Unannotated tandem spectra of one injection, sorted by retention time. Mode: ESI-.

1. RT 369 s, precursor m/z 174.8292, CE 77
(45.6884, 127) (53.2212, 115)
(55.4183, 110) (81.5328, 140)
(82.6445, 125) (119.3151, 128)
(169.9369, 128) (174.8288, 999)

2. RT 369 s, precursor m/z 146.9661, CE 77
(45.9936, 35) (61.9885, 999)

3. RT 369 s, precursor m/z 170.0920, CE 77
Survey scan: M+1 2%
(72.0093, 464) (80.9168, 161)
(109.0756, 228) (153.0655, 999)
(170.0927, 447)

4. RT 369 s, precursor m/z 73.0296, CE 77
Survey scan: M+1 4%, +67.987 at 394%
(43.3841, 77) (73.0297, 999)

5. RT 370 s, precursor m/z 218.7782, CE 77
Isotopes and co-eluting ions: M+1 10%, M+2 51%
(78.9190, 390) (80.9169, 999)
(130.0530, 28) (147.0852, 28)
(191.8869, 26) (218.7787, 403)

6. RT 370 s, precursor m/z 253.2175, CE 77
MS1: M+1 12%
(114.1517, 50) (253.2175, 999)

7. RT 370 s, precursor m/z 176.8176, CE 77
(53.5543, 78) (60.3312, 91)
(73.4436, 99) (78.9190, 714)
(81.6435, 90) (116.1637, 93)
(132.7825, 88) (176.8167, 999)

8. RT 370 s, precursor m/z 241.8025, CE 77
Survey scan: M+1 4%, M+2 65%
(53.9018, 37) (61.9885, 999)
(76.3833, 37) (190.6373, 41)
(215.5441, 40) (241.8022, 51)

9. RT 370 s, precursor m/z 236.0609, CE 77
(59.0139, 999) (154.0577, 361)
(192.1153, 93)

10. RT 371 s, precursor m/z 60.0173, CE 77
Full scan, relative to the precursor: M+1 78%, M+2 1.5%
(60.0173, 999)

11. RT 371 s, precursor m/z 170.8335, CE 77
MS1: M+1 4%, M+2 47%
(47.3410, 34) (75.1769, 40)
(78.5961, 36) (88.0154, 39)
(89.9796, 34) (170.8336, 999)

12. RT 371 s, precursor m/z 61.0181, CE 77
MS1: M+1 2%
(61.0182, 999)

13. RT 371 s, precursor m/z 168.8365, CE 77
(40.6630, 56) (54.5119, 59)
(62.1381, 67) (71.8334, 71)
(83.4747, 58) (90.0341, 58)
(92.5659, 64) (168.8364, 999)

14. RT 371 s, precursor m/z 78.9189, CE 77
(40.4893, 26) (48.1241, 30)
(56.4128, 27) (68.4426, 31)
(73.9273, 29) (78.9190, 999)

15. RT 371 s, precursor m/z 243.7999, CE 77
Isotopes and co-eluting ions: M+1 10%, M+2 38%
(55.9749, 48) (59.0140, 83)
(61.9884, 999) (243.8010, 73)

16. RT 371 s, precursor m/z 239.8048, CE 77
(59.9666, 56) (61.9884, 999)
(63.9559, 59) (174.0006, 71)
(204.0078, 60)

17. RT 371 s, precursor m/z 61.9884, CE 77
(45.9935, 65) (61.9885, 999)

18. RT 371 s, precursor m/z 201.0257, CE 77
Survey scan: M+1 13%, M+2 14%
(59.0139, 999) (157.0358, 51)
(201.0259, 40)

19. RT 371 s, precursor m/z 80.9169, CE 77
(58.5768, 27) (58.7741, 22)
(80.9170, 999)

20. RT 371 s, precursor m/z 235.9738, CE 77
(59.0139, 999) (60.9673, 55)
(154.0576, 371) (154.1588, 60)

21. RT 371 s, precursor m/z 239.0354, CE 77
(61.9884, 999) (82.3081, 45)
(110.3409, 47) (111.3689, 45)

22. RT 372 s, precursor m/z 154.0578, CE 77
(47.9995, 999) (105.0511, 23)
(154.0579, 48)

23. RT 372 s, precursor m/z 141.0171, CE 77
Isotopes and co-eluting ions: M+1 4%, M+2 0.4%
(59.0139, 999)

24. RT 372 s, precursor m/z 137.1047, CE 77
(87.9186, 13) (137.1048, 999)

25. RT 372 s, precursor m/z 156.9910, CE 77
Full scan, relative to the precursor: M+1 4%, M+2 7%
(48.9573, 56) (59.0140, 999)
(89.8618, 72)

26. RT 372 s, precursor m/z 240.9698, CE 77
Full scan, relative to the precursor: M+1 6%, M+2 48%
(50.7848, 105) (55.1508, 89)
(59.0138, 999) (61.9885, 190)
(72.6376, 115) (138.3947, 100)
(145.0723, 107) (171.4302, 101)

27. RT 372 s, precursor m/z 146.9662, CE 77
(45.9936, 33) (61.9885, 999)

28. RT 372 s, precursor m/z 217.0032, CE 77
(59.0139, 999) (78.9190, 585)
(80.9169, 821) (174.9925, 331)
(217.0038, 70)

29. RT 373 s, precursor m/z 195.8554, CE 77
(45.9936, 34) (61.9884, 999)
(173.0471, 31) (191.9383, 29)

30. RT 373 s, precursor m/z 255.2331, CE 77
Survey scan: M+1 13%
(61.9885, 76) (255.2330, 999)

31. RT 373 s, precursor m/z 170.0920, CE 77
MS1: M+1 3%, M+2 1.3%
(72.0093, 425) (109.0760, 115)
(153.0659, 999) (170.0920, 527)

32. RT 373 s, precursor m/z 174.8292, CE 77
(41.9274, 70) (111.0243, 72)
(144.1364, 67) (174.8287, 999)

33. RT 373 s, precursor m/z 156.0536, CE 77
(47.9995, 70) (49.9953, 999)
(79.0141, 36) (81.9045, 42)

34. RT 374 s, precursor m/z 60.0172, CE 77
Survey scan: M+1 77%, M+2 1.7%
(60.0173, 999)

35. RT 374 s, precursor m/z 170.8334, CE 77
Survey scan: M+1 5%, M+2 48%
(69.3883, 21) (78.7502, 21)
(84.6557, 22) (89.1667, 26)
(133.9825, 23) (170.8336, 999)

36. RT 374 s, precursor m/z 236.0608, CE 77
(59.0139, 999) (89.0231, 55)
(154.0576, 442)

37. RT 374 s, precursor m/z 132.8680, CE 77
(42.7384, 24) (52.3797, 24)
(57.0347, 27) (74.5771, 21)
(132.8680, 999)

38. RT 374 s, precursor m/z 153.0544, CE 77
(42.5948, 30) (42.7588, 30)
(46.9962, 125) (47.9996, 999)
(68.1095, 38) (74.8027, 34)
(106.2155, 31) (126.9371, 32)

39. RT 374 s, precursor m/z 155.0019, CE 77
(43.9083, 280) (48.9989, 999)
(105.0829, 257) (116.0437, 256)

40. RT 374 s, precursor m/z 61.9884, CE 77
(45.9935, 66) (61.9885, 999)

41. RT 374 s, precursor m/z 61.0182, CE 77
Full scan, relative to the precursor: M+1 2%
(61.0182, 999)

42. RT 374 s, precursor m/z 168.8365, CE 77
(41.9662, 26) (50.3574, 28)
(53.5701, 30) (64.3036, 28)
(82.8739, 31) (87.6339, 31)
(97.4534, 27) (137.6725, 27)
(168.8365, 999)

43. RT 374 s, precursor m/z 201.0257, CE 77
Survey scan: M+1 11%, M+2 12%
(59.0139, 999) (61.9887, 21)
(157.0357, 68) (201.0263, 51)

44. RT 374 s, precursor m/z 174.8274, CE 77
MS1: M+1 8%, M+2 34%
(44.3573, 61) (45.0295, 58)
(108.2049, 71) (171.5509, 56)
(174.8285, 999)

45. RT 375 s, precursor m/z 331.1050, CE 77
(51.2602, 133) (81.1877, 121)
(81.3133, 111) (95.2086, 121)
(109.5616, 125) (125.8117, 118)
(132.2555, 126) (154.0579, 999)
(167.3820, 148) (251.2595, 177)

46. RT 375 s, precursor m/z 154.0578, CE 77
(47.9995, 999) (105.0509, 23)
(154.0580, 46)

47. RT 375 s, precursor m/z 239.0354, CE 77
(61.9884, 999) (104.3793, 31)

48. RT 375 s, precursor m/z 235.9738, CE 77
(59.0139, 999) (132.9409, 95)
(154.0577, 636) (188.2014, 71)

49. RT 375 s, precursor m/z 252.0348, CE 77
(90.9527, 308) (107.0085, 320)
(154.0578, 999) (227.7585, 280)

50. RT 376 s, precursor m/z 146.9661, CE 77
(45.9936, 39) (61.9885, 999)

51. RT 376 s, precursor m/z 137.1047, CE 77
(84.9502, 12) (137.1047, 999)

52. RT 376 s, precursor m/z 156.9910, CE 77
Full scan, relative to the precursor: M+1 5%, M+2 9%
(44.5979, 87) (50.0206, 75)
(59.0139, 999) (59.2945, 64)
(95.6409, 57) (106.7973, 68)
(107.7782, 75)

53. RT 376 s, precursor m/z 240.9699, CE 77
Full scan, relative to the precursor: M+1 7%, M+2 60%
(59.0140, 999) (61.9885, 145)
(78.7447, 128) (81.7851, 113)
(152.6234, 119) (188.5370, 108)

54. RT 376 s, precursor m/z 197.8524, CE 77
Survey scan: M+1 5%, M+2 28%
(45.9936, 55) (59.9951, 22)
(61.9885, 999) (64.4071, 21)
(145.3234, 21) (160.7246, 21)

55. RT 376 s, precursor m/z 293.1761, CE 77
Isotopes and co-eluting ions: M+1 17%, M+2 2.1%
(71.0141, 48) (147.0354, 44)
(192.1163, 86) (200.9510, 47)
(220.1468, 503) (221.1548, 999)
(227.9886, 53) (236.1060, 503)

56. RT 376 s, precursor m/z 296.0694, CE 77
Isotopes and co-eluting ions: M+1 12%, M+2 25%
(68.2333, 275) (85.1393, 270)
(136.9473, 326) (154.0578, 999)
(169.6318, 309)

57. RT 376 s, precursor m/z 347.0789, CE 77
(60.0514, 197) (67.9675, 175)
(68.0114, 188) (114.9614, 191)
(154.0579, 999) (192.0246, 179)
(244.7576, 176)

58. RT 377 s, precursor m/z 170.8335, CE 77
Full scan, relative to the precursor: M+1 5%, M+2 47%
(40.4198, 13) (48.3693, 12)
(118.4700, 13) (141.7001, 14)
(170.8335, 999)

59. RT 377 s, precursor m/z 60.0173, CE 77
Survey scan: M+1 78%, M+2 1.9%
(60.0173, 999)

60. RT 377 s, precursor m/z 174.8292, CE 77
(49.5879, 58) (50.0141, 69)
(59.0141, 66) (60.1820, 64)
(62.8005, 59) (81.5239, 56)
(81.7455, 63) (162.3675, 69)
(174.8288, 999)

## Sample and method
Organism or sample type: Escherichia coli
Acquired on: Thermo Orbitrap Exploris 240
Sample: strain: clinical isolate; treatment: untreated growth control; time: 2 h; material: bacterial cell pellet; sample source: E coli bacteria medium supernatant; timepoint: 2h
Data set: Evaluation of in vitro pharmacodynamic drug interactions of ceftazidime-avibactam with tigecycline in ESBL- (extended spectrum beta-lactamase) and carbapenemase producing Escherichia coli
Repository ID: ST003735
